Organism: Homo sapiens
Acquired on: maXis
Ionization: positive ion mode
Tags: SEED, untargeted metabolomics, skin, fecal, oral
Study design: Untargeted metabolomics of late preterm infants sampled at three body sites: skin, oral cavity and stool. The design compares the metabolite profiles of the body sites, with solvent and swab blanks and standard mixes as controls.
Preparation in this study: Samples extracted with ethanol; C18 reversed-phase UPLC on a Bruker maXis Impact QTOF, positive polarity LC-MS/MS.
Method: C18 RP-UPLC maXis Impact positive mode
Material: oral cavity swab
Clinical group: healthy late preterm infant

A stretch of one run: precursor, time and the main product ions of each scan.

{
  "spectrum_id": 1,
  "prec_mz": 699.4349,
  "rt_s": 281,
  "MZ": [158.1175, 247.0864, 269.1053, 287.1172, 351.1832, 353.2312, 367.2071, 369.1954, 370.1992, 387.2050, 388.2084, 389.2079, 558.3625, 699.4348],
  "abundance": [14, 3, 3, 5, 5, 5, 4, 69, 14, 100, 21, 4, 3, 15]
}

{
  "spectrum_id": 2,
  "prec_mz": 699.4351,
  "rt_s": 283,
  "MZ": [158.1185, 247.0871, 351.1830, 353.2289, 367.1757, 367.2107, 369.1955, 370.2005, 371.1931, 385.1707, 387.2058, 388.2080, 389.2041, 699.4355],
  "abundance": [6, 5, 5, 7, 5, 7, 100, 21, 4, 3, 72, 17, 3, 16]
}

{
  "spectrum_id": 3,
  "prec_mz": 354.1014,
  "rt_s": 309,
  "MZ": [93.0690, 105.0323, 121.0284, 149.0595, 151.1095, 160.9916, 165.0934, 197.0157, 215.0218, 247.0846, 247.1401, 257.1006, 351.2140, 354.1026],
  "abundance": [27, 62, 36, 44, 33, 37, 34, 39, 56, 35, 30, 27, 35, 100]
}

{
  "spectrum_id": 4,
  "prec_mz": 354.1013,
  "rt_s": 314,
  "MZ": [91.0552, 95.0863, 105.0346, 109.1017, 125.0954, 133.1005, 149.0603, 160.9939, 197.0088, 215.0228, 351.2137, 351.2751, 352.2220, 354.0987],
  "abundance": [27, 32, 100, 48, 46, 32, 51, 28, 40, 51, 34, 28, 39, 82]
}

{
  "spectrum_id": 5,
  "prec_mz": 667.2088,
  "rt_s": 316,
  "MZ": [169.1003, 227.1425, 335.2164, 337.1028, 338.1032, 353.0982, 353.1905, 354.1000, 369.1655, 429.1877, 489.2059, 549.2280, 609.2470, 610.2556],
  "abundance": [17, 55, 11, 75, 13, 69, 11, 15, 11, 20, 22, 39, 100, 20]
}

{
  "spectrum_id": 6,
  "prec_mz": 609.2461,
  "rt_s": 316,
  "MZ": [143.0878, 227.1416, 267.1540, 337.1015, 369.1655, 387.1701, 429.1899, 430.1911, 489.2054, 549.2262, 550.2297, 607.2979, 607.3500, 609.2457],
  "abundance": [12, 30, 12, 20, 10, 12, 17, 8, 35, 81, 16, 10, 9, 100]
}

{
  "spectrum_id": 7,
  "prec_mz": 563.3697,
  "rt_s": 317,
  "MZ": [125.0966, 227.1257, 261.1020, 323.1730, 337.1011, 351.1866, 353.0980, 353.1597, 371.1731, 415.2268, 447.2674, 505.3026, 561.3363, 563.3703],
  "abundance": [2, 3, 2, 2, 3, 2, 3, 2, 2, 2, 2, 2, 11, 100]
}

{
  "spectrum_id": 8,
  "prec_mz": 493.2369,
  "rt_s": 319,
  "MZ": [105.0368, 149.0587, 167.0700, 215.0208, 233.0807, 249.1164, 261.1076, 267.0515, 272.0941, 283.1489, 285.0629, 475.2771, 491.2884, 493.2361],
  "abundance": [5, 7, 5, 8, 5, 5, 7, 4, 4, 5, 5, 5, 21, 100]
}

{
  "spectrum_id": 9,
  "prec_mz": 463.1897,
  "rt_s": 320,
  "MZ": [105.0350, 149.0574, 233.0777, 245.0718, 261.1059, 285.0633, 313.1012, 347.1070, 348.1080, 461.2357, 461.2851, 463.1890],
  "abundance": [2, 3, 6, 1, 1, 1, 1, 23, 3, 3, 4, 100]
}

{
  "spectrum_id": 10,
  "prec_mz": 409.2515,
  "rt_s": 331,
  "MZ": [81.0704, 133.0620, 133.1031, 151.0430, 247.0835, 295.1506, 335.1880, 349.1464, 351.1586, 369.1646, 407.2366, 409.2526],
  "abundance": [3, 3, 4, 3, 3, 4, 3, 3, 8, 4, 7, 100]
}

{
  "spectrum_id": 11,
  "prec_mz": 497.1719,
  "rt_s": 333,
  "MZ": [105.0335, 215.0236, 233.0777, 261.1075, 267.0543, 285.0692, 367.1761, 381.0904, 382.1005, 495.1927, 495.2406, 495.2897, 495.3305, 497.1742],
  "abundance": [6, 7, 13, 19, 7, 7, 6, 10, 6, 6, 8, 8, 7, 100]
}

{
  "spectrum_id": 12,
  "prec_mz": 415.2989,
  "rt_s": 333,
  "MZ": [105.0311, 107.0840, 109.1012, 119.0840, 135.0804, 149.0569, 159.1166, 245.0665, 245.1039, 247.0855, 385.1744, 413.2885, 415.2993],
  "abundance": [6, 7, 4, 24, 5, 9, 6, 5, 4, 4, 5, 10, 100]
}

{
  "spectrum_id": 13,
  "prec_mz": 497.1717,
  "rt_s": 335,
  "MZ": [105.0334, 105.0675, 111.1149, 125.0942, 129.0518, 133.0828, 149.0610, 215.0231, 233.0733, 261.1076, 277.0665, 337.0999, 495.3035, 497.1727],
  "abundance": [6, 6, 7, 6, 9, 7, 5, 6, 6, 25, 12, 5, 6, 100]
}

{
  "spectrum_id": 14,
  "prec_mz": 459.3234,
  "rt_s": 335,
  "MZ": [93.0696, 105.0325, 149.0581, 215.0191, 231.0445, 233.0772, 247.0857, 273.1750, 457.2238, 457.2549, 457.3064, 459.3238],
  "abundance": [4, 9, 9, 5, 4, 4, 6, 4, 4, 4, 15, 100]
}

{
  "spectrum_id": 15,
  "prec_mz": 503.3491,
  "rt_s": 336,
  "MZ": [125.0943, 151.1099, 159.1207, 261.1074, 262.1109, 263.0770, 267.1546, 417.1535, 501.2383, 501.2914, 501.3316, 503.3461],
  "abundance": [4, 4, 4, 12, 6, 4, 4, 4, 8, 13, 11, 100]
}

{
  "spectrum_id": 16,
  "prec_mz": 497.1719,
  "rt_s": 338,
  "MZ": [105.0338, 133.0825, 149.0575, 157.0846, 215.0247, 233.0758, 261.1087, 345.2018, 381.0905, 382.0980, 495.2609, 495.2860, 495.3251, 497.1723],
  "abundance": [3, 2, 2, 2, 2, 12, 8, 2, 7, 2, 2, 2, 2, 100]
}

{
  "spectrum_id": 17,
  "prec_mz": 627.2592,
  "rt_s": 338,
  "MZ": [213.1084, 227.1238, 245.0664, 263.0769, 301.0905, 337.1003, 415.1578, 439.1606, 440.1597, 453.1770, 457.1714, 471.1827, 624.0260, 627.2620],
  "abundance": [28, 49, 15, 26, 20, 15, 14, 46, 19, 28, 36, 16, 100, 95]
}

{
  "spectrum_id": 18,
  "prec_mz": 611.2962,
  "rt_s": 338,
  "MZ": [107.0844, 125.0951, 211.0940, 227.1214, 267.1536, 337.1052, 365.1325, 423.1934, 424.1982, 437.2129, 438.2136, 608.3820, 609.3246, 611.2965],
  "abundance": [4, 4, 7, 4, 5, 8, 4, 14, 9, 14, 4, 3, 6, 100]
}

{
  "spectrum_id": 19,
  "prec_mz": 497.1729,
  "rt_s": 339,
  "MZ": [105.0337, 125.0968, 149.0596, 157.0817, 233.0757, 234.0776, 261.1058, 262.1129, 305.0926, 381.0236, 381.0915, 382.0955, 495.2824, 497.1715],
  "abundance": [2, 1, 1, 1, 20, 4, 5, 1, 2, 1, 20, 4, 1, 100]
}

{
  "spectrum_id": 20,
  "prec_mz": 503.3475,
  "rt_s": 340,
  "MZ": [105.0330, 197.0124, 243.0529, 261.1096, 285.0631, 293.2100, 381.1403, 399.1507, 500.1759, 501.2433, 501.3298, 503.3490],
  "abundance": [6, 4, 5, 11, 4, 4, 5, 6, 6, 5, 23, 100]
}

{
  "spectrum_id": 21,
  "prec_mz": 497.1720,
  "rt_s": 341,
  "MZ": [129.0491, 133.0847, 149.0565, 233.0758, 234.0784, 235.0805, 261.1047, 277.0652, 285.0620, 305.0901, 381.0894, 382.0930, 383.0928, 497.1717],
  "abundance": [2, 1, 1, 41, 6, 1, 2, 6, 1, 1, 35, 8, 1, 100]
}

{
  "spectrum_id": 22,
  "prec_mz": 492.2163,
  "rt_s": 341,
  "MZ": [105.0323, 125.0950, 129.0506, 149.0232, 149.0585, 150.0618, 163.0751, 233.0756, 241.0763, 277.0670, 381.0895, 489.2406, 489.2877, 489.3332],
  "abundance": [26, 6, 5, 17, 100, 16, 31, 27, 5, 9, 32, 5, 12, 7]
}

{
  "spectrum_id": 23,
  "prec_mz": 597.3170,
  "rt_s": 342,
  "MZ": [125.0938, 189.1099, 211.0899, 227.1256, 351.2067, 371.2129, 387.2331, 407.0559, 409.2141, 410.2161, 437.2117, 438.2111, 595.3377, 597.3164],
  "abundance": [3, 3, 6, 7, 3, 3, 5, 2, 19, 5, 12, 3, 20, 100]
}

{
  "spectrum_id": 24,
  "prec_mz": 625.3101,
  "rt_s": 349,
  "MZ": [393.9638, 437.2075, 455.9823, 475.9866, 477.9821, 539.9974, 541.0029, 558.0079, 622.0189, 623.0221, 625.3101],
  "abundance": [2, 4, 2, 3, 4, 10, 2, 4, 100, 27, 13]
}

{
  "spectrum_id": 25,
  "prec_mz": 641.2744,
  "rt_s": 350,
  "MZ": [227.1257, 245.0651, 263.0792, 301.0897, 335.2155, 337.1017, 337.2288, 338.1068, 453.1728, 454.1783, 471.1814, 472.1952, 638.3790, 641.2735],
  "abundance": [54, 12, 22, 17, 17, 47, 19, 15, 83, 21, 38, 10, 10, 100]
}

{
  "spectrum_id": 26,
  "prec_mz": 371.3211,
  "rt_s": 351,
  "MZ": [123.1159, 149.0599, 211.0703, 215.0251, 229.0699, 247.0789, 261.0973, 268.2595, 269.2628, 283.1624, 343.1660, 358.1900, 361.2260, 369.2550],
  "abundance": [3, 4, 4, 4, 4, 5, 6, 100, 16, 4, 6, 9, 3, 11]
}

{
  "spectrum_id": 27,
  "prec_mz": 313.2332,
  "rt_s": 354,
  "MZ": [81.0695, 95.0838, 105.0322, 105.0689, 107.0841, 119.0834, 133.0999, 147.1153, 149.0580, 150.0611, 179.1409, 231.2075, 277.2125, 295.2213],
  "abundance": [6, 8, 32, 5, 8, 5, 4, 8, 100, 6, 11, 5, 9, 11]
}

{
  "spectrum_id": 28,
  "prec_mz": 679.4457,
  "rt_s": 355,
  "MZ": [335.2165, 337.0988, 338.1028, 349.1406, 351.1539, 363.1158, 365.1310, 365.2226, 366.1335, 367.1483, 369.1746, 677.3793, 677.4326, 679.4480],
  "abundance": [11, 29, 6, 9, 7, 5, 85, 4, 15, 17, 9, 4, 6, 100]
}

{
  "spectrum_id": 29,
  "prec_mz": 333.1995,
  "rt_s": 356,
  "MZ": [95.0503, 95.0844, 105.0319, 106.0368, 149.0579, 150.0610, 179.0013, 197.0064, 215.0192, 233.0715, 285.0645, 331.1798, 333.2030],
  "abundance": [2, 2, 28, 3, 100, 11, 2, 2, 4, 2, 2, 6, 5]
}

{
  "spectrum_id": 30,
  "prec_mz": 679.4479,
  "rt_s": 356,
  "MZ": [335.2198, 337.1010, 337.2316, 338.1006, 363.1119, 365.1302, 365.2276, 366.1344, 367.1439, 367.2034, 368.2073, 385.1811, 677.4296, 679.4492],
  "abundance": [4, 35, 3, 10, 5, 73, 8, 16, 5, 13, 4, 4, 7, 100]
}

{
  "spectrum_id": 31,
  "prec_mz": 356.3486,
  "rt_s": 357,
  "MZ": [95.0862, 105.0329, 106.0350, 121.0275, 133.0621, 149.0568, 161.0552, 163.0731, 179.0670, 186.2174, 197.0077, 216.1905, 336.1963, 356.3484],
  "abundance": [5, 78, 6, 37, 9, 22, 5, 51, 24, 6, 7, 5, 6, 100]
}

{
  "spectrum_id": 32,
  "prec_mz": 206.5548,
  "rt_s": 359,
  "MZ": [56.9664, 77.0390, 95.0482, 105.0331, 106.0359, 116.9996, 150.9822, 160.9898, 161.9954, 168.9925, 178.9985, 180.0025, 197.0104, 198.0128],
  "abundance": [3, 12, 25, 100, 6, 5, 30, 21, 3, 13, 34, 4, 73, 4]
}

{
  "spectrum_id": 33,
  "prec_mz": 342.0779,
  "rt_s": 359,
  "MZ": [105.0327, 106.0360, 149.0581, 150.0611, 150.9824, 163.0738, 168.9927, 176.9980, 195.0078, 212.9823, 230.9923, 238.9974, 265.0100, 283.0230],
  "abundance": [100, 8, 66, 6, 19, 5, 7, 5, 10, 17, 5, 23, 5, 24]
}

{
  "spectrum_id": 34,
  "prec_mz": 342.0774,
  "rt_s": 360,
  "MZ": [95.0478, 105.0326, 106.0355, 149.0577, 150.0615, 150.9821, 168.9928, 176.9968, 195.0084, 212.9817, 230.9923, 238.9964, 265.0102, 283.0225],
  "abundance": [7, 100, 7, 65, 7, 21, 9, 5, 12, 19, 7, 20, 6, 22]
}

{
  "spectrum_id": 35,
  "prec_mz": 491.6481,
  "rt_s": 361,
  "MZ": [105.0324, 149.0580, 150.0611, 178.9993, 197.0094, 215.0198, 267.0501, 285.0604, 334.0918, 335.0942, 371.0747, 389.0852, 475.0989, 476.1026],
  "abundance": [39, 62, 6, 4, 7, 10, 6, 8, 100, 11, 13, 9, 30, 8]
}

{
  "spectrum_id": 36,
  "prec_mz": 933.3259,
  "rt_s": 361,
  "MZ": [469.0399, 619.2147, 620.2178, 621.2164, 622.2172, 637.2249, 638.2273],
  "abundance": [9, 100, 35, 10, 2, 10, 3]
}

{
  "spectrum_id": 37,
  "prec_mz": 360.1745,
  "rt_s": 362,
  "MZ": [105.0323, 106.0356, 149.0578, 150.0610],
  "abundance": [31, 2, 100, 11]
}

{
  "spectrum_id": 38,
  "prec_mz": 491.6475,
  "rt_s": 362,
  "MZ": [105.0324, 149.0578, 150.0609, 178.9993, 197.0092, 215.0192, 267.0498, 285.0599, 334.0914, 335.0944, 371.0745, 389.0844, 475.0987, 476.1020],
  "abundance": [45, 66, 7, 4, 7, 12, 7, 9, 100, 12, 14, 9, 31, 9]
}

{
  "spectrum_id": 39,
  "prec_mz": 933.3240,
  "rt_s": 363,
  "MZ": [469.0393, 470.0430, 619.2140, 620.2173, 621.2147, 622.2175, 637.2238, 638.2290],
  "abundance": [8, 2, 100, 34, 11, 2, 10, 4]
}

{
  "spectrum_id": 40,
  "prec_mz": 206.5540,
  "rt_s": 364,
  "MZ": [77.0377, 95.0478, 105.0325, 106.0357, 116.9994, 150.9822, 160.9889, 168.9938, 178.9990, 183.9978, 187.0067, 197.0089, 200.9843, 202.0102],
  "abundance": [22, 21, 100, 9, 4, 34, 22, 11, 40, 5, 3, 62, 3, 3]
}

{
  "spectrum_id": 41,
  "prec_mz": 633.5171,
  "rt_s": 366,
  "MZ": [97.1001, 111.1151, 149.0574, 150.0609, 151.1100, 155.1409, 245.2222, 253.2483, 263.2323, 264.2368, 281.2428, 282.2451, 299.2524, 337.0988],
  "abundance": [6, 5, 100, 10, 5, 6, 13, 5, 18, 4, 34, 7, 24, 8]
}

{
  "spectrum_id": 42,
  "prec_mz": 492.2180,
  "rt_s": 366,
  "MZ": [105.0319, 149.0574, 150.0607, 184.0697, 197.0089, 215.0188, 267.0491, 285.0598, 334.0907, 335.0935, 371.0721, 389.0834, 475.0983, 476.1024],
  "abundance": [42, 66, 6, 6, 8, 9, 6, 8, 100, 10, 12, 9, 28, 9]
}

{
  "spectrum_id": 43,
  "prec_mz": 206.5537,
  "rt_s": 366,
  "MZ": [77.0388, 95.0468, 96.0501, 105.0324, 106.0345, 132.9712, 150.9825, 160.9872, 168.9917, 178.9984, 197.0087],
  "abundance": [20, 23, 4, 100, 12, 4, 34, 12, 9, 36, 65]
}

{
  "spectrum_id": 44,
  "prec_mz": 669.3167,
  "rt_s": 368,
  "MZ": [149.0581, 337.0946, 338.1006, 353.0695, 353.1918, 355.2080, 371.2026, 372.2053, 373.2190, 374.2235, 389.2125, 391.2296, 667.2946, 669.3163],
  "abundance": [7, 7, 6, 11, 10, 13, 40, 8, 100, 13, 9, 34, 8, 17]
}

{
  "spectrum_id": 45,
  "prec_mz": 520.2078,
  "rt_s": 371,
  "MZ": [99.0426, 105.0322, 149.0574, 150.0611, 184.0703, 193.0826, 337.1218],
  "abundance": [3, 10, 100, 9, 16, 7, 4]
}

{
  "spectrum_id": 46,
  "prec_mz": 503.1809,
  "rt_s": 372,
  "MZ": [105.0323, 121.0275, 149.0573, 150.0611, 163.0730, 282.0781, 285.0572, 355.2101, 361.2689, 371.1829, 373.2231, 389.1878, 501.2728, 501.3246],
  "abundance": [24, 7, 100, 11, 5, 14, 5, 5, 4, 12, 10, 7, 4, 8]
}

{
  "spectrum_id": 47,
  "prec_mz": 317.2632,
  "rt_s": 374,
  "MZ": [95.0841, 105.0320, 106.0359, 149.0574, 150.0609],
  "abundance": [2, 40, 3, 100, 11]
}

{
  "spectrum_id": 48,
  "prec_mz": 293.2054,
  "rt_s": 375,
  "MZ": [93.0685, 95.0487, 95.0825, 105.0324, 105.0704, 109.0621, 119.0822, 149.0920, 151.1091, 152.1113, 165.1243, 197.0083, 215.0193, 293.2059],
  "abundance": [10, 29, 13, 9, 10, 11, 9, 12, 100, 10, 14, 10, 13, 98]
}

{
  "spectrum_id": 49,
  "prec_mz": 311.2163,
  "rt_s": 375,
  "MZ": [95.0473, 105.0320, 107.0848, 109.0996, 140.9916, 145.1003, 149.0573, 179.1409, 215.0200, 247.2052, 277.2082, 293.2054, 294.2118, 295.2211],
  "abundance": [3, 54, 5, 3, 6, 3, 100, 3, 4, 4, 4, 22, 4, 6]
}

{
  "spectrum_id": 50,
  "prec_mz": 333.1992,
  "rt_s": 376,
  "MZ": [105.0318, 106.0345, 149.0573, 150.0604, 197.0091, 215.0180, 233.0666],
  "abundance": [35, 2, 100, 12, 4, 6, 3]
}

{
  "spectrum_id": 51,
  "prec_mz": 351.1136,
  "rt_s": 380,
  "MZ": [105.0310, 109.0951, 119.0476, 119.0824, 131.0834, 133.0999, 149.0574, 151.1114, 165.1226, 215.0213, 277.2068, 311.1815, 329.1929, 351.1145],
  "abundance": [21, 6, 7, 8, 7, 7, 12, 11, 6, 7, 7, 13, 14, 100]
}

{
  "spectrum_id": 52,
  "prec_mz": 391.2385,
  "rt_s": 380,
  "MZ": [149.0578, 150.0610, 163.0724, 197.0062, 215.0189, 249.0316, 285.0638, 329.1947, 369.1926, 389.2250, 391.2364],
  "abundance": [21, 5, 17, 9, 11, 5, 5, 10, 6, 10, 100]
}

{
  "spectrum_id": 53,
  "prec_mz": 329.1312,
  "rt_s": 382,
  "MZ": [105.0318, 119.0475, 120.0503, 149.0570, 150.0623, 163.0725, 164.0754],
  "abundance": [27, 30, 4, 100, 6, 40, 6]
}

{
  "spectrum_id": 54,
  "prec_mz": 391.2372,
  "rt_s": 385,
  "MZ": [105.0323, 149.0579, 215.0168, 287.1844, 389.2206, 391.2376],
  "abundance": [5, 10, 6, 4, 5, 100]
}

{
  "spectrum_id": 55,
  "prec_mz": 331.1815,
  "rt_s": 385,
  "MZ": [105.0318, 106.0355, 119.0460, 149.0573, 150.0604, 163.0706],
  "abundance": [27, 2, 3, 100, 10, 3]
}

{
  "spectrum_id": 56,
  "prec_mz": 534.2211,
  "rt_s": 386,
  "MZ": [105.0319, 113.0569, 149.0568, 150.0609, 193.0826, 351.1357],
  "abundance": [8, 3, 100, 10, 9, 3]
}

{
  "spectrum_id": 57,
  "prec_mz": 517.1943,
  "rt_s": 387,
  "MZ": [105.0319, 113.0569, 149.0569, 150.0599, 193.0820],
  "abundance": [13, 2, 100, 10, 5]
}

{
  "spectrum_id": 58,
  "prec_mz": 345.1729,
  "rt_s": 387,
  "MZ": [105.0320, 106.0368, 149.0570, 158.9803, 163.0727, 164.0764, 215.0218, 215.0390, 228.9692, 233.0508, 285.0366, 289.1124, 341.1003, 345.1719],
  "abundance": [55, 6, 6, 4, 45, 7, 6, 9, 3, 14, 3, 51, 2, 100]
}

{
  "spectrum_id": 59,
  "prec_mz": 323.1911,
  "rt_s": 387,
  "MZ": [109.0032, 136.9972, 138.0007, 155.0072, 211.0687],
  "abundance": [12, 100, 4, 13, 3]
}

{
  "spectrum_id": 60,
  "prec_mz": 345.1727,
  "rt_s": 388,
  "MZ": [95.0836, 105.0315, 106.0350, 149.0518, 158.9782, 163.0726, 164.0743, 197.0061, 215.0173, 233.0536, 289.1098, 345.1721],
  "abundance": [4, 100, 16, 4, 3, 81, 10, 4, 5, 8, 31, 56]
}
